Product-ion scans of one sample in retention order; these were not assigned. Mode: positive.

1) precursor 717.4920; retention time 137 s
m/z 289.1425 4.3; 303.1512 3.2; 359.2182 20.0; 360.2202 6.7; 361.2324 11.5; 363.2502 100.0; 364.2535 13.5; 365.2544 2.7; 375.1894 2.7; 377.2309 38.9; 378.2312 7.7; 379.2096 6.0; 379.2435 8.6; 381.1997 4.8; 381.2468 6.3; 393.2308 3.0; 395.2346 2.8; 397.2263 4.9

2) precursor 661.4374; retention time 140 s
m/z 311.1887 34.2; 319.2297 10.3; 323.1457 11.9; 329.1994 100.0; 330.2032 13.7; 335.2225 7.5; 337.1051 7.5; 347.2128 39.0; 356.2675 6.8; 359.2214 19.6; 361.2408 7.5; 363.2507 15.8; 389.2033 20.4; 391.1555 8.8; 409.1705 14.8; 411.2048 10.9; 583.4248 14.2; 584.4252 8.0

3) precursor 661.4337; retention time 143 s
m/z 305.2488 6.5; 311.1899 19.1; 319.2316 5.8; 320.2550 10.4; 329.2002 100.0; 330.2036 12.8; 347.2081 34.5; 348.2165 7.8; 359.2192 29.2; 360.2205 6.1; 363.2499 18.4; 364.2539 6.9; 389.2038 10.2; 390.2065 5.9; 391.1549 7.0; 411.2145 8.9; 583.4247 29.6; 584.4280 10.6

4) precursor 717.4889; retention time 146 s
m/z 235.1318 10.5; 267.1561 4.8; 291.1577 6.5; 339.2167 5.6; 359.2195 50.0; 360.2218 16.9; 361.2341 10.1; 363.2504 100.0; 364.2541 19.0; 373.2041 4.3; 375.2156 5.4; 377.2313 35.9; 378.2332 6.9; 379.2436 39.2; 380.2473 6.4; 381.2009 6.7; 381.2596 4.4; 397.2220 5.9

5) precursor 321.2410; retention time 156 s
m/z 145.1019 16.6; 147.1156 8.9; 149.0983 7.6; 151.1125 14.7; 153.1262 6.1; 161.1322 6.4; 162.9721 16.6; 163.1097 8.5; 165.0952 6.0; 165.1260 8.5; 180.9825 7.0; 189.1597 6.8; 207.1738 8.5; 235.1700 7.7; 305.2477 7.8; 319.1974 5.7; 319.2236 10.5; 321.2424 100.0

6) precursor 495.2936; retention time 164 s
m/z 194.1275 2.1; 221.1142 2.1; 223.1304 100.0; 224.1333 16.3; 259.1338 2.5; 337.2041 7.2; 355.2133 11.8; 356.2173 2.2; 421.2386 2.6; 495.2972 2.8

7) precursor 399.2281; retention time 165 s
m/z 147.1154 8.1; 163.1469 14.5; 183.1374 8.4; 191.1421 5.9; 228.0929 6.9; 247.0494 6.7; 249.1427 8.1; 303.2198 8.5; 321.2382 100.0; 322.2377 25.4; 339.2382 28.7; 340.2453 11.3; 341.0939 63.2; 341.2339 6.6; 342.0964 7.9; 361.2426 9.6; 363.2506 27.3; 364.2566 11.5

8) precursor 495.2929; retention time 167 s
m/z 153.0150 3.4; 223.1303 100.0; 224.1338 11.3; 259.1215 2.6; 337.2050 4.8; 355.2153 13.6; 356.2220 3.0; 421.2401 2.3; 495.2906 3.0

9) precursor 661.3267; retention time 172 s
m/z 205.1937 8.8; 223.1289 9.1; 223.2052 27.6; 269.1371 7.4; 287.2231 14.6; 319.2228 7.6; 320.2578 13.5; 321.2387 100.0; 322.2453 9.6; 323.1463 12.2; 341.0934 8.7; 355.2614 17.5; 361.2341 49.7; 362.2373 11.1; 363.0731 32.8; 364.0795 15.1; 433.2589 9.9; 659.4138 10.3

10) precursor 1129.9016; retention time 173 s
m/z 149.1320 2.8; 163.1476 2.3; 169.1211 2.4; 177.1634 2.4; 195.1379 3.4; 209.1531 2.1; 223.1679 2.5; 245.2257 2.4; 249.1848 2.9; 263.2006 2.4; 323.2735 4.1; 341.2843 13.3; 342.2868 3.1; 359.2946 100.0; 360.2980 26.0; 361.3014 3.8

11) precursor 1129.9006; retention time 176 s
m/z 149.1318 3.0; 163.1475 2.6; 169.1218 2.5; 177.1630 2.2; 191.1796 2.1; 195.1373 2.5; 209.1534 2.7; 223.1693 2.5; 245.2265 2.2; 249.1845 2.5; 263.1998 2.8; 323.2729 4.7; 341.2838 13.4; 342.2878 3.2; 359.2946 100.0; 360.2980 26.0; 361.3012 3.3

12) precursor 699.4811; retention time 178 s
m/z 303.2327 2.1; 359.2188 57.5; 360.2235 16.9; 361.2340 100.0; 362.2378 22.0; 363.2484 6.2; 379.2392 3.1

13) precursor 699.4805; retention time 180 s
m/z 305.2527 3.6; 321.2369 3.5; 343.1741 2.3; 343.2254 5.1; 345.2370 2.1; 359.2195 74.6; 360.2236 20.2; 361.2352 100.0; 362.2388 21.4; 363.2497 8.3; 379.2386 3.1

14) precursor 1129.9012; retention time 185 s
m/z 149.1317 3.0; 163.1474 2.8; 169.1219 2.4; 177.1632 2.6; 195.1372 3.2; 209.1534 2.6; 223.1689 2.2; 245.2262 2.5; 249.1845 2.8; 263.2004 2.8; 323.2729 4.7; 341.2837 13.7; 342.2869 3.5; 359.2944 100.0; 360.2976 26.5; 361.3009 3.2

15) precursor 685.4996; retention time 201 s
m/z 275.1610 3.6; 343.2225 2.1; 345.2400 100.0; 346.2431 21.3; 347.2542 11.9; 361.2339 13.5; 362.2379 3.3; 363.2491 4.8

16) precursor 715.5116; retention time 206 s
m/z 223.1302 72.6; 224.1325 6.5; 305.2472 5.7; 323.2631 2.1; 345.2400 83.2; 346.2426 16.7; 347.2493 3.2; 391.1069 7.3; 391.2479 12.3; 392.1131 2.1; 392.2481 3.7; 393.2614 100.0; 394.2655 19.5; 395.1966 3.1; 395.2697 5.6; 397.2174 2.1

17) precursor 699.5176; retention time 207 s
m/z 223.1287 3.3; 343.2238 8.1; 345.2402 86.6; 346.2425 17.7; 375.2519 5.6; 376.1726 2.7; 377.1788 10.7; 377.2660 100.0; 378.1839 2.7; 378.2690 23.8; 379.1809 4.3; 379.2726 4.2; 381.2589 7.8; 395.1873 12.0; 396.1927 3.3

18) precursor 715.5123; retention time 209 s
m/z 207.1750 2.1; 209.1150 3.8; 223.1303 64.3; 224.1338 7.3; 305.2490 10.8; 345.2404 82.0; 346.2442 16.2; 347.2487 2.9; 391.1080 6.1; 391.2478 3.3; 393.2616 100.0; 394.2647 23.2; 395.2710 4.0

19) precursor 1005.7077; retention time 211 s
m/z 361.2043 3.1; 367.2238 2.6; 379.2156 9.2; 380.2167 2.7; 397.2269 16.4; 398.2279 3.3; 683.4562 100.0; 684.4594 43.8; 685.4622 10.7; 686.4677 2.1

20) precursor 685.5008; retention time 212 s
m/z 291.1570 2.2; 345.2401 100.0; 346.2416 15.9; 347.2478 2.3; 360.2236 2.0; 361.2139 19.2; 362.2161 4.1; 363.2475 9.2; 365.1562 2.4; 367.2195 5.2; 379.2151 7.9; 380.2206 3.4; 385.2329 6.3; 397.2272 11.6; 398.2315 2.7; 669.4648 6.5; 683.4545 5.4; 685.4987 2.7

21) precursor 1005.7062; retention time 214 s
m/z 361.2050 2.0; 367.2219 5.0; 379.2148 9.1; 397.2255 18.9; 398.2295 4.2; 683.4554 100.0; 684.4594 43.4; 685.4607 11.2

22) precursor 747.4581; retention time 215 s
m/z 223.1314 7.6; 305.2480 7.5; 323.2542 3.8; 345.2392 87.1; 346.2439 33.9; 347.2491 3.6; 355.2642 5.9; 377.2678 8.3; 393.2591 17.4; 423.1969 7.2; 423.2699 21.3; 424.2715 6.7; 425.2076 100.0; 426.2126 21.7; 427.2041 36.4; 427.2809 5.2; 428.2075 7.8; 429.2641 5.0

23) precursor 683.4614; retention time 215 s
m/z 305.2482 6.5; 345.2405 80.7; 346.2404 13.7; 347.2481 8.7; 359.2206 33.6; 360.2229 9.1; 361.2153 100.0; 362.2147 31.8; 363.1756 9.3; 363.2175 13.7; 363.2504 21.8; 363.2959 8.0; 365.1517 7.0; 379.2164 43.7; 380.2188 14.9; 397.2261 73.3; 398.2287 11.6; 683.4609 17.6

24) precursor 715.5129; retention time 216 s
m/z 209.1163 2.7; 223.1300 100.0; 224.1331 12.8; 305.2483 3.2; 345.2402 81.2; 346.2428 17.9; 347.2469 2.7; 381.2488 2.3; 393.1839 2.0; 393.2615 85.6; 394.2647 17.8; 395.2624 3.4

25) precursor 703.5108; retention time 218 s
m/z 305.2477 2.2; 345.2401 100.0; 346.2441 24.2; 347.2469 4.2; 377.1773 3.0; 377.2654 13.7; 378.1831 3.4; 378.2702 13.4; 379.1770 5.3; 379.2424 3.5; 379.2773 3.2; 381.1888 4.1; 381.2614 49.4; 382.2639 8.9; 395.1870 6.2; 396.1905 5.2; 397.1907 3.5

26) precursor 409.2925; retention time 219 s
m/z 145.0997 4.3; 146.1080 4.8; 151.1143 8.2; 169.1233 9.5; 187.1334 15.3; 221.1563 4.5; 329.2571 4.9; 409.2923 100.0

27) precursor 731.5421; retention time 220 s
m/z 223.1302 5.1; 333.2040 3.9; 345.2404 49.2; 346.2446 11.3; 407.2766 17.2; 408.2783 4.9; 409.2922 100.0; 410.2959 25.0; 411.2971 3.5; 427.2909 2.5

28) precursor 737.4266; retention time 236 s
m/z 207.1738 3.3; 305.2476 15.1; 306.2505 3.9; 341.2231 2.3; 345.2395 14.5; 346.2453 3.2; 347.2529 2.9; 379.2007 100.0; 380.2047 20.9; 381.1992 33.5; 382.2020 7.9

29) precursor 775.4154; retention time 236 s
m/z 305.2473 4.4; 345.2406 38.7; 346.2430 9.3; 363.2394 6.9; 379.2012 100.0; 380.2042 23.1; 381.2007 31.1; 382.2026 6.2; 383.2156 5.2; 395.2750 3.7; 407.2787 8.9; 417.2635 3.1; 419.2767 44.8; 420.2795 12.4; 423.3085 63.0; 424.3128 5.8; 451.3031 4.8; 667.4839 5.7

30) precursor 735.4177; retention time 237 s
m/z 305.2475 11.7; 306.2523 2.1; 345.2396 4.5; 379.2015 100.0; 380.2046 21.8; 381.1988 23.9; 382.2000 3.2

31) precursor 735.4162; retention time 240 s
m/z 305.2451 2.8; 345.2397 2.3; 379.2010 100.0; 380.2047 20.1; 381.1993 26.2; 382.2038 4.2

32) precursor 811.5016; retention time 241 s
m/z 305.2476 3.3; 345.2391 24.5; 346.2433 6.1; 363.2376 5.2; 379.2007 100.0; 380.2050 20.9; 381.2027 30.7; 382.2058 5.9; 383.2107 4.4; 401.3018 3.5; 419.3126 93.6; 420.3163 23.3; 421.3209 3.1; 455.2895 64.9; 456.2932 15.0; 457.2876 19.3; 458.2916 3.1; 667.4787 2.8

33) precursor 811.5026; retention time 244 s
m/z 305.2479 4.0; 345.2393 5.5; 379.2007 100.0; 380.2050 19.4; 381.2003 25.6; 382.2018 5.0; 401.3034 2.4; 419.3128 74.8; 420.3163 19.1; 455.2895 44.9; 456.2946 12.2; 457.2877 14.4; 458.2917 3.5

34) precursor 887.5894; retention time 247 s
m/z 305.2474 3.8; 343.2234 2.2; 345.2401 3.4; 401.3028 3.8; 419.3129 100.0; 420.3166 24.0; 421.3176 3.2; 455.2899 98.3; 456.2933 24.1; 457.2878 29.0; 458.2906 5.7

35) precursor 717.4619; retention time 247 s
m/z 149.1308 10.9; 161.1322 21.3; 163.1463 7.8; 277.2525 9.8; 287.2388 8.8; 305.2474 100.0; 306.2506 19.1; 323.2578 8.4; 341.2238 97.8; 342.2286 17.6; 343.2215 22.1; 401.3406 8.0; 501.3903 10.1; 515.4068 10.3; 609.4879 12.0; 627.4995 11.6; 645.4620 9.1; 663.4750 18.4

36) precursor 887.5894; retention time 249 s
m/z 305.2468 2.2; 345.2396 3.3; 401.3025 2.7; 419.3130 100.0; 420.3166 24.8; 421.3191 3.7; 455.2896 60.8; 456.2931 14.8; 457.2875 17.0; 458.2899 3.1

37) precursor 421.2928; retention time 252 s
m/z 149.1312 8.6; 151.1097 10.1; 177.1620 6.0; 203.1791 6.7; 207.1755 7.5; 223.0926 5.5; 223.1302 100.0; 224.1366 9.3; 287.2433 7.6; 289.2526 6.4; 305.2476 24.1; 306.2519 7.5; 322.2715 9.8; 343.1975 5.2; 401.2954 6.3; 403.3191 8.9; 419.3155 18.8; 421.2923 92.3

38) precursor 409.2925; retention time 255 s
m/z 145.1019 4.4; 149.0927 2.3; 149.1330 6.8; 153.1287 4.7; 159.1161 2.5; 165.1291 2.8; 167.1447 2.5; 175.1492 5.1; 177.1622 10.3; 187.1464 14.0; 188.1513 2.5; 195.1754 2.3; 205.1573 3.6; 223.1683 16.9; 251.1616 3.4; 337.1978 2.4; 391.3144 4.1; 409.2924 100.0

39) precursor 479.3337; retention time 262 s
m/z 149.1337 4.6; 153.1268 5.8; 163.1488 4.1; 181.1596 4.2; 183.1432 4.2; 203.1061 5.2; 221.1530 4.3; 223.1314 100.0; 224.1339 16.4; 225.1439 4.4; 277.1380 6.6; 279.1924 36.4; 305.2498 5.0; 319.2228 4.3; 321.2408 14.9; 345.2422 7.7; 415.3583 5.5; 477.3245 8.1

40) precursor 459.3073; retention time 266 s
m/z 149.1324 7.5; 165.1279 8.9; 175.1480 10.8; 239.1214 7.6; 245.2269 5.9; 263.1618 47.9; 305.2505 14.8; 321.2430 4.9; 345.2389 82.7; 346.2433 19.0; 457.3027 6.5; 457.3491 50.7; 459.3074 100.0

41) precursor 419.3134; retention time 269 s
m/z 145.1018 8.1; 147.0796 4.1; 147.1152 7.0; 149.0969 4.3; 153.1257 9.5; 177.1268 4.8; 205.1566 5.6; 217.1416 6.3; 231.1778 6.1; 233.1952 7.6; 287.2380 17.7; 301.2560 5.6; 305.2481 13.6; 306.2533 5.0; 385.3089 21.8; 403.3198 17.9; 404.3294 4.7; 419.3132 100.0

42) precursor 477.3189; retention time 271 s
m/z 147.1163 38.5; 151.1126 40.2; 153.1271 37.7; 159.1172 41.0; 161.1308 41.8; 175.1506 32.8; 221.1532 31.6; 223.1308 100.0; 273.1002 31.2; 305.2430 72.1; 319.2285 31.2; 321.2401 32.0; 327.2660 34.4; 375.2104 44.3; 379.2167 34.0; 415.3458 41.4; 474.3536 39.4; 475.3101 65.6

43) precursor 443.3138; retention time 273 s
m/z 147.1196 2.1; 153.1261 6.8; 163.0748 1.5; 163.1102 2.0; 193.1616 1.9; 217.1441 4.6; 237.1502 1.7; 240.2302 6.5; 241.2343 2.3; 254.2474 2.0; 263.1609 3.9; 263.2440 1.6; 322.2467 2.4; 324.2811 2.5; 441.3256 1.6; 443.3156 100.0

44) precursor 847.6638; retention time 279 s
m/z 223.1308 17.9; 305.2478 7.7; 419.3137 66.5; 420.3159 12.0; 435.3097 19.6; 436.3140 6.7; 445.3277 4.5; 447.3092 7.5; 447.3930 4.7; 448.3095 6.1; 449.3228 7.2; 451.1997 3.8; 451.3398 100.0; 452.3433 31.1; 453.2574 14.5; 453.3411 5.1; 455.2549 4.6; 455.2858 7.1

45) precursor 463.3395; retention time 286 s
m/z 145.0995 3.2; 147.1156 4.4; 149.1304 5.0; 161.1299 2.6; 167.1422 3.6; 173.1300 2.7; 177.1645 2.8; 181.0808 4.2; 182.1554 16.1; 200.1640 7.4; 263.1621 4.8; 279.1606 3.0; 281.2079 2.7; 295.2219 3.5; 323.2557 9.2; 345.2371 3.5; 461.3219 16.9; 463.3382 100.0

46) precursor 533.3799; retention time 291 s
m/z 153.1268 9.4; 187.1483 8.1; 207.1731 11.1; 211.1309 13.0; 255.1187 9.5; 277.2525 10.4; 287.2389 13.3; 303.2321 13.0; 305.2484 43.3; 345.2393 49.1; 346.2405 12.9; 363.2446 8.1; 459.3107 19.6; 460.3142 8.9; 461.3284 10.8; 499.3416 20.3; 531.3705 100.0; 533.3804 78.1

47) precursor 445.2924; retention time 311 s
m/z 179.1049 3.0; 187.1152 3.5; 191.1416 3.2; 221.1546 3.0; 223.1297 58.8; 224.1350 6.7; 245.1516 3.4; 263.1605 100.0; 264.1646 12.8; 287.2415 3.2; 442.3396 6.4; 443.3363 20.9; 445.2927 37.9

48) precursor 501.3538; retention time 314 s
m/z 149.1323 4.6; 175.1473 1.7; 197.1171 7.0; 207.1721 1.8; 223.1308 5.5; 241.1383 2.6; 303.2301 3.1; 305.2432 6.8; 306.2568 1.8; 327.2331 1.8; 329.2437 3.3; 345.2400 83.3; 346.2409 18.7; 347.2570 2.3; 487.3846 3.5; 499.3468 3.0; 501.3560 100.0

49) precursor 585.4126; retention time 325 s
m/z 153.1265 9.9; 209.1133 9.1; 212.1994 8.2; 223.1315 8.3; 263.1600 47.1; 277.1398 6.8; 305.2487 19.4; 306.2504 9.0; 321.2515 7.5; 345.2397 64.7; 356.2661 7.4; 357.2778 10.5; 513.3539 11.5; 515.3717 24.6; 516.3760 6.6; 551.3484 8.1; 583.4036 9.7; 585.4122 100.0

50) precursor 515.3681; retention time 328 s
m/z 145.0997 2.1; 149.1304 2.8; 155.1070 2.7; 159.1183 2.4; 161.1307 2.9; 179.1432 2.6; 211.1305 15.7; 215.2005 3.6; 233.2320 2.3; 277.1408 2.6; 305.2469 6.8; 306.2486 2.2; 321.2418 2.4; 327.2332 2.3; 345.2403 79.7; 346.2445 20.4; 513.3590 2.2; 515.3723 100.0

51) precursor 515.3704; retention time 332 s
m/z 145.1012 2.2; 161.1318 2.5; 165.1260 2.8; 183.1379 4.1; 303.2333 5.8; 305.2449 4.8; 341.2216 3.6; 345.2396 99.9; 346.2419 19.1; 347.2486 2.7; 515.3707 100.0

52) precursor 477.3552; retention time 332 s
m/z 145.1001 2.9; 147.1161 3.0; 149.1331 4.1; 223.1295 90.5; 224.1346 11.3; 291.2293 2.5; 305.2444 12.9; 401.3073 6.7; 474.3464 4.2; 474.3950 2.7; 477.3562 100.0

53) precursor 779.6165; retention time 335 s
m/z 153.1285 2.4; 223.1295 2.6; 305.2485 12.7; 355.2633 4.5; 401.3029 100.0; 402.3059 29.6; 403.3120 4.7; 527.3711 2.9; 543.3659 3.8; 743.5007 4.0

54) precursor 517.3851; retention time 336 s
m/z 147.1155 1.6; 153.1254 1.3; 157.1242 1.6; 159.1136 1.3; 161.1310 2.8; 163.1460 1.9; 303.2311 4.7; 304.2364 2.1; 305.2447 3.4; 321.2407 14.9; 322.2437 2.2; 341.2191 3.2; 345.2358 4.9; 346.2464 1.3; 361.2313 1.1; 443.3095 2.0; 515.3714 6.8; 517.3860 100.0

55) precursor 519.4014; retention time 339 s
m/z 147.1157 11.1; 151.1118 8.1; 153.1268 6.4; 161.1334 8.7; 165.1267 5.7; 223.0652 6.8; 225.0391 10.8; 235.1673 5.5; 239.1620 5.9; 281.0500 5.6; 303.2286 9.3; 305.2504 15.7; 306.2489 11.9; 321.2438 33.6; 343.2199 6.3; 363.2517 12.4; 517.3755 33.4; 519.4014 100.0

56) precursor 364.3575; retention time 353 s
m/z 156.1362 16.5; 170.1551 11.6; 182.1522 3.2; 184.1670 5.9; 198.1831 9.5; 210.1873 5.2; 212.2008 5.9; 226.2157 7.0; 240.2340 6.2; 252.2291 3.2; 254.2507 7.3; 266.2488 7.1; 268.2614 3.4; 280.2625 5.0; 282.2785 5.5; 308.2950 3.4; 322.3082 3.0; 364.3579 100.0

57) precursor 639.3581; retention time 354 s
m/z 149.1313 7.0; 157.1206 5.9; 163.1471 5.4; 207.1743 8.0; 263.1620 100.0; 264.1672 12.3; 277.1420 5.3; 305.2498 20.4; 306.2502 7.2; 321.2412 15.7; 327.2335 6.0; 339.1920 5.5; 345.2404 37.5; 346.2449 7.9; 464.3445 8.3; 567.4020 38.9; 568.4097 10.7; 603.3873 4.4

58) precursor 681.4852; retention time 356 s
m/z 149.1319 10.4; 151.1121 4.6; 153.1289 5.2; 163.1478 4.6; 207.1745 43.3; 221.1549 4.5; 277.2504 4.8; 287.2360 7.5; 305.2474 100.0; 306.2513 18.2; 307.2586 4.7; 323.2574 10.2; 345.2385 4.2; 355.2608 7.6; 356.2666 8.4; 361.2361 4.5; 624.5092 8.3; 679.4371 9.9

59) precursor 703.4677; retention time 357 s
m/z 149.1345 6.9; 161.1323 4.1; 305.2473 47.2; 306.2497 11.9; 307.2612 4.6; 341.2276 4.5; 343.2226 3.7; 345.2407 100.0; 346.2413 20.9; 347.2483 5.8; 355.2616 11.5; 361.2344 12.2; 363.2512 7.3; 667.4925 81.0; 668.4946 34.7; 669.4972 11.1; 701.4918 7.1; 703.4722 14.4

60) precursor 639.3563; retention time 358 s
m/z 147.1156 4.8; 149.1311 4.7; 153.1257 7.3; 157.1226 5.5; 217.1428 6.4; 263.1616 100.0; 264.1642 15.1; 277.1385 8.1; 287.2371 4.9; 305.2483 32.4; 306.2527 8.1; 321.2401 27.7; 327.2287 12.2; 345.2390 36.2; 499.3047 7.1; 567.4005 41.5; 568.4022 13.6; 601.4421 4.7

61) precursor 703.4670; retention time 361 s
m/z 149.1318 4.6; 223.0619 6.4; 299.0597 8.6; 305.2458 40.9; 306.2501 14.9; 323.2582 4.8; 345.2395 100.0; 346.2430 20.4; 355.0695 17.2; 356.0719 7.1; 359.0287 11.2; 361.2353 23.0; 362.2381 6.4; 667.4908 60.7; 668.4921 30.3; 669.4987 8.4; 701.4955 5.8; 703.4701 16.4

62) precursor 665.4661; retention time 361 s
m/z 147.1153 7.9; 149.1312 17.0; 151.1126 5.3; 163.1483 14.4; 187.1509 5.4; 207.1737 16.2; 208.1785 5.5; 221.1538 7.5; 235.1685 10.2; 287.2365 6.3; 305.2471 100.0; 306.2502 17.6; 323.2626 5.9; 345.2406 12.4; 359.0282 8.4; 629.4756 5.1; 663.4739 15.6; 665.4689 17.8

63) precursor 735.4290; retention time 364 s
m/z 147.1157 7.6; 149.1316 11.4; 161.1307 5.5; 163.1496 6.1; 175.1488 5.5; 221.1519 5.3; 223.1312 6.4; 235.1693 5.5; 277.2543 6.6; 287.2367 9.0; 305.2471 100.0; 306.2506 20.8; 341.2250 9.3; 345.2375 19.4; 359.2187 8.5; 363.2491 6.9; 665.4708 6.5; 667.4900 8.8

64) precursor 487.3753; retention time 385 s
m/z 149.1335 1.8; 153.1260 2.2; 163.1478 8.6; 177.1624 4.9; 178.1710 2.2; 179.1043 1.8; 181.1553 4.0; 197.1113 2.9; 219.2082 2.3; 235.1345 2.4; 237.2229 1.7; 331.2626 5.8; 332.2619 2.3; 345.2389 11.6; 346.2397 2.0; 485.3547 2.4; 487.3713 100.0

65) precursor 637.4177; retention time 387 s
m/z 147.1142 4.8; 251.1262 4.2; 268.2648 12.5; 305.2488 21.4; 306.2489 7.4; 341.2261 9.3; 423.3104 8.9; 437.3226 11.8; 451.3395 9.9; 465.3553 16.2; 479.3679 9.2; 480.3663 4.3; 493.3893 5.8; 527.4418 8.6; 545.4593 4.2; 601.4327 5.0; 634.4674 10.0; 635.4858 100.0

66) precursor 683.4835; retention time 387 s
m/z 149.1317 4.9; 223.1304 4.0; 239.1255 6.2; 263.1609 10.0; 305.2466 29.6; 306.2498 4.1; 321.2427 6.0; 323.2562 4.1; 327.2277 6.5; 345.2395 100.0; 346.2422 16.3; 347.2476 3.8; 361.2308 7.8; 543.3665 11.6; 544.3732 5.6; 545.3777 4.1; 681.5071 11.4; 683.4866 8.6

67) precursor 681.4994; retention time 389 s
m/z 223.1293 7.3; 239.1245 6.4; 245.1521 7.8; 263.1623 10.8; 305.2465 20.8; 327.2294 5.2; 335.2324 4.5; 345.2396 100.0; 346.2424 22.6; 353.2471 25.5; 354.2487 6.0; 355.2641 49.2; 356.2686 10.5; 361.2358 7.9; 445.3285 5.9; 543.3652 12.0; 679.5104 5.1; 681.5031 15.5

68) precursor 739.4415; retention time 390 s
m/z 149.0441 18.8; 167.0536 13.0; 239.0939 15.1; 299.0605 43.3; 305.2456 28.2; 306.2530 14.1; 345.2410 100.0; 346.2427 16.3; 359.0301 18.2; 359.2138 14.7; 363.2528 13.2; 665.4759 20.8; 667.4925 96.1; 668.4965 36.0; 703.4663 42.4; 704.4708 15.2; 705.4608 15.5; 737.5162 17.6

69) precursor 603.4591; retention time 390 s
m/z 147.1161 3.4; 197.0773 4.1; 219.2107 3.5; 223.1286 3.7; 237.2200 4.0; 263.1606 4.9; 289.1768 4.3; 295.2256 12.3; 305.2491 5.2; 345.2414 6.8; 419.3125 70.6; 420.3158 23.8; 421.3194 4.0; 567.3971 4.4; 569.4151 3.9; 600.4697 64.5; 601.4716 35.4; 603.4578 100.0

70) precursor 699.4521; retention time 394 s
m/z 147.1153 6.3; 149.1312 8.1; 161.1316 4.9; 163.1474 7.0; 173.1338 2.7; 189.1621 2.7; 207.1740 26.6; 208.1760 3.3; 235.1698 5.2; 249.1844 3.5; 269.2269 2.9; 277.2521 3.6; 287.2378 9.2; 305.2475 100.0; 306.2507 19.6; 323.2157 3.1; 323.2623 2.9; 355.2635 3.2

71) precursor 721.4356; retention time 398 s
m/z 151.1113 2.1; 163.1471 2.2; 207.1742 5.0; 305.2475 18.0; 306.2507 4.3; 327.2317 5.4; 345.2396 100.0; 346.2433 21.0; 347.2487 6.1; 649.4799 31.1; 650.4844 11.5; 651.4868 3.6; 685.4581 3.7; 721.4309 2.4

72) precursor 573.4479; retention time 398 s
m/z 147.1193 2.4; 149.1302 2.5; 207.1769 2.2; 249.1451 2.0; 267.1909 4.6; 305.2460 5.7; 321.2401 30.1; 322.2445 4.0; 327.2307 4.0; 329.2433 8.8; 345.2391 100.0; 346.2444 21.0; 347.2432 3.2; 571.3745 2.6; 571.4333 42.3; 573.4407 4.9

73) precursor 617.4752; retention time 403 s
m/z 287.2343 3.4; 305.2480 13.3; 306.2469 3.6; 321.3177 2.7; 343.2199 3.4; 345.2422 13.0; 363.2569 2.9; 393.9640 4.2; 419.3129 49.3; 420.3169 12.2; 477.9936 3.5; 517.3865 4.2; 540.0091 14.2; 543.4076 3.0; 544.4087 2.9; 615.4584 5.4; 615.5393 5.7; 617.4755 100.0

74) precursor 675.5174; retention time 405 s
m/z 147.1150 2.8; 149.1318 3.2; 161.1326 2.7; 279.1938 4.4; 305.2460 7.0; 337.2576 3.3; 345.2393 5.9; 355.2640 6.0; 397.3137 3.9; 419.3127 100.0; 420.3163 31.7; 421.3167 4.1; 599.4593 11.6; 600.4691 9.6; 601.4451 12.5; 602.4444 6.2; 673.5084 3.2; 675.5191 6.0

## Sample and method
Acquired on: maXis
Sample: run type: standard; method: LC-MS/MS, maXis Q-ToF, positive mode; material: synthetic acyl ester mixture with fatty acid C20:2
Dataset: Synthetic mixtures of acyl esters
